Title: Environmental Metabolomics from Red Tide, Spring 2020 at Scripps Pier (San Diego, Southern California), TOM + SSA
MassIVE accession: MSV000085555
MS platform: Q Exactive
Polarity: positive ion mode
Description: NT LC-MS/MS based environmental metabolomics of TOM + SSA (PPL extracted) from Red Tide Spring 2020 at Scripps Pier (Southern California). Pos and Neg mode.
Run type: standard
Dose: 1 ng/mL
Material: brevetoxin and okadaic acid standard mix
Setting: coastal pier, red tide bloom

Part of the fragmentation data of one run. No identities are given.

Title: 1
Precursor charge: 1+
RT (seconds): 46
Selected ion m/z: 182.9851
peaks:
picco 90.9482: 77
picco 95.0860: 40
picco 113.9640: 1000
picco 123.0805: 44
picco 131.9744: 287
picco 137.0960: 39
picco 138.0553: 33
picco 141.9587: 190
picco 159.9693: 146
picco 168.0893: 76
END

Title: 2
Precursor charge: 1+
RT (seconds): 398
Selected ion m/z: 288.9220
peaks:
picco 90.9772: 1000
picco 220.9346: 372
picco 224.8976: 64
picco 242.9063: 103
END

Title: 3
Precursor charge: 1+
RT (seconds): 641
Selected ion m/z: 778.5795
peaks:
picco 86.0974: 73
picco 116.0714: 32
picco 125.0002: 23
picco 184.0735: 446
picco 200.0929: 26
picco 218.1037: 29
picco 262.2541: 29
picco 496.3247: 250
picco 522.3408: 153
picco 778.5807: 1000
END

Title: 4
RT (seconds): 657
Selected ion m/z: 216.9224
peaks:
picco 80.9485: 1000
picco 90.9772: 240
END

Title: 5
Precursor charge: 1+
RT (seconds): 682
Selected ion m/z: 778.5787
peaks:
picco 86.0357: 25
picco 116.0718: 26
picco 155.9810: 26
picco 339.2909: 31
picco 496.3251: 186
picco 522.3438: 103
picco 660.0084: 29
picco 778.5803: 1000
END

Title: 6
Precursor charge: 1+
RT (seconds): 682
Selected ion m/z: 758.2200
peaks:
picco 91.0579: 339
picco 149.0451: 172
picco 162.0760: 287
picco 167.0556: 313
picco 225.0431: 193
picco 239.0949: 252
picco 281.0517: 152
picco 299.0614: 1000
picco 344.9764: 187
picco 359.0283: 364
END

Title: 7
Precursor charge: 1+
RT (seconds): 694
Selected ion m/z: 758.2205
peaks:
picco 91.0579: 239
picco 149.0448: 182
picco 162.0760: 292
picco 167.0554: 278
picco 225.0434: 170
picco 239.0951: 196
picco 299.0616: 1000
picco 355.0698: 163
picco 359.0282: 353
picco 415.0383: 151
END

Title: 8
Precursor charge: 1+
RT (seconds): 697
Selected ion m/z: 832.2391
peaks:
picco 91.0579: 550
picco 149.0452: 147
picco 167.0556: 335
picco 221.0847: 170
picco 225.0427: 219
picco 239.0948: 503
picco 285.0093: 357
picco 299.0622: 933
picco 355.0701: 1000
picco 359.0284: 307
END

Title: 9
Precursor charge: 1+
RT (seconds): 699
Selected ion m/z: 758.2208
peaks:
picco 91.0580: 339
picco 149.0448: 218
picco 162.0761: 288
picco 167.0555: 297
picco 225.0430: 223
picco 239.0945: 209
picco 281.0508: 146
picco 299.0615: 1000
picco 344.9761: 145
picco 359.0289: 371
END

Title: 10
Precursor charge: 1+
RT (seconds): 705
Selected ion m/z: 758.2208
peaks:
picco 91.0579: 362
picco 149.0449: 270
picco 162.0759: 345
picco 167.0556: 333
picco 221.0836: 145
picco 225.0423: 248
picco 239.0949: 262
picco 281.0493: 172
picco 299.0615: 1000
picco 359.0287: 374
END

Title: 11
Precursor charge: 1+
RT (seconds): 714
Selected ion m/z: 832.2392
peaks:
picco 91.0579: 502
picco 149.0450: 190
picco 167.0554: 288
picco 221.0843: 220
picco 225.0428: 247
picco 239.0948: 483
picco 285.0096: 365
picco 299.0617: 782
picco 355.0698: 1000
picco 359.0288: 281
END

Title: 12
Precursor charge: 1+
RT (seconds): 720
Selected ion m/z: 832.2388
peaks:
picco 91.0579: 587
picco 149.0450: 202
picco 167.0556: 352
picco 221.0841: 183
picco 225.0428: 234
picco 239.0950: 510
picco 285.0095: 371
picco 299.0617: 883
picco 355.0699: 1000
picco 359.0288: 304
END

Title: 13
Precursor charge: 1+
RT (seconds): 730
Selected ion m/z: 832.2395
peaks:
picco 91.0579: 670
picco 149.0449: 225
picco 167.0554: 388
picco 221.0843: 266
picco 225.0428: 291
picco 239.0948: 571
picco 285.0096: 468
picco 299.0616: 976
picco 355.0698: 1000
picco 359.0282: 307
END

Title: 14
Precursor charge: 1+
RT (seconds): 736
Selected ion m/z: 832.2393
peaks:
picco 91.0579: 608
picco 149.0449: 253
picco 167.0555: 322
picco 221.0842: 269
picco 225.0429: 285
picco 239.0948: 570
picco 285.0095: 452
picco 299.0617: 973
picco 355.0699: 1000
picco 359.0287: 327
END

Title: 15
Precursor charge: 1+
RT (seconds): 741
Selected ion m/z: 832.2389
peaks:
picco 91.0579: 548
picco 149.0449: 202
picco 167.0554: 331
picco 221.0843: 256
picco 225.0430: 251
picco 239.0949: 543
picco 285.0096: 409
picco 299.0616: 864
picco 355.0699: 1000
picco 359.0284: 294
END

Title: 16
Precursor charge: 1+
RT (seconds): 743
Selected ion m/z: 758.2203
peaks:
picco 91.0580: 354
picco 149.0451: 181
picco 162.0761: 640
picco 167.0552: 326
picco 239.0958: 253
picco 281.0512: 175
picco 299.0617: 1000
picco 344.9776: 188
picco 359.0282: 412
picco 415.0343: 168
END

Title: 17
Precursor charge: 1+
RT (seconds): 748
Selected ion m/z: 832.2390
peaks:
picco 91.0579: 625
picco 149.0448: 224
picco 167.0555: 370
picco 221.0843: 254
picco 225.0428: 257
picco 239.0948: 539
picco 285.0095: 431
picco 299.0615: 923
picco 355.0698: 1000
picco 359.0282: 264
END

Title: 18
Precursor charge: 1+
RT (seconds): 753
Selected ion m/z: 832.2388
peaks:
picco 91.0579: 599
picco 149.0449: 236
picco 167.0554: 349
picco 221.0842: 277
picco 225.0428: 231
picco 239.0948: 572
picco 285.0095: 435
picco 299.0615: 931
picco 355.0698: 1000
picco 359.0284: 287
END

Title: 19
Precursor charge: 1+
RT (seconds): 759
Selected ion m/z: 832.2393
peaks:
picco 91.0579: 504
picco 149.0449: 185
picco 167.0556: 299
picco 221.0843: 210
picco 225.0428: 199
picco 239.0949: 495
picco 285.0096: 353
picco 299.0616: 852
picco 355.0699: 1000
picco 359.0283: 263
END

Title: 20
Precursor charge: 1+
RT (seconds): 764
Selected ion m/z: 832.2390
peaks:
picco 91.0579: 512
picco 149.0449: 189
picco 167.0555: 282
picco 221.0844: 232
picco 225.0428: 234
picco 239.0950: 470
picco 285.0095: 370
picco 299.0616: 810
picco 355.0698: 1000
picco 359.0286: 273
END

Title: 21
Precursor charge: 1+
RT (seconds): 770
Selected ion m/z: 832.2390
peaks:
picco 91.0578: 568
picco 149.0448: 217
picco 167.0553: 332
picco 221.0841: 213
picco 225.0426: 243
picco 239.0947: 552
picco 285.0095: 401
picco 299.0615: 851
picco 355.0696: 1000
picco 359.0282: 249
END

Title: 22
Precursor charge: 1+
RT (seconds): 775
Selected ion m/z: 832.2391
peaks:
picco 91.0579: 624
picco 149.0448: 218
picco 167.0555: 369
picco 221.0844: 226
picco 225.0429: 247
picco 239.0949: 555
picco 285.0094: 429
picco 299.0616: 896
picco 355.0699: 1000
picco 359.0287: 288
END

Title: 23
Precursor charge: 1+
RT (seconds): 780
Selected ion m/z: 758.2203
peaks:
picco 91.0579: 350
picco 149.0448: 269
picco 162.0761: 536
picco 167.0556: 251
picco 225.0433: 182
picco 239.0946: 180
picco 281.0508: 164
picco 299.0615: 1000
picco 344.9774: 156
picco 359.0282: 411
END

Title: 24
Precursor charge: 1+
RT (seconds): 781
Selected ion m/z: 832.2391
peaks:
picco 91.0579: 542
picco 149.0448: 169
picco 167.0554: 304
picco 221.0841: 220
picco 225.0425: 214
picco 239.0948: 456
picco 285.0095: 347
picco 299.0616: 880
picco 355.0698: 1000
picco 359.0289: 266
END

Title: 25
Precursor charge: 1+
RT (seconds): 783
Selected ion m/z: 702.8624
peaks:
picco 90.9771: 406
picco 158.9639: 433
picco 226.9514: 1000
picco 294.9400: 45
picco 362.9253: 177
picco 420.2127: 36
picco 430.9128: 58
END
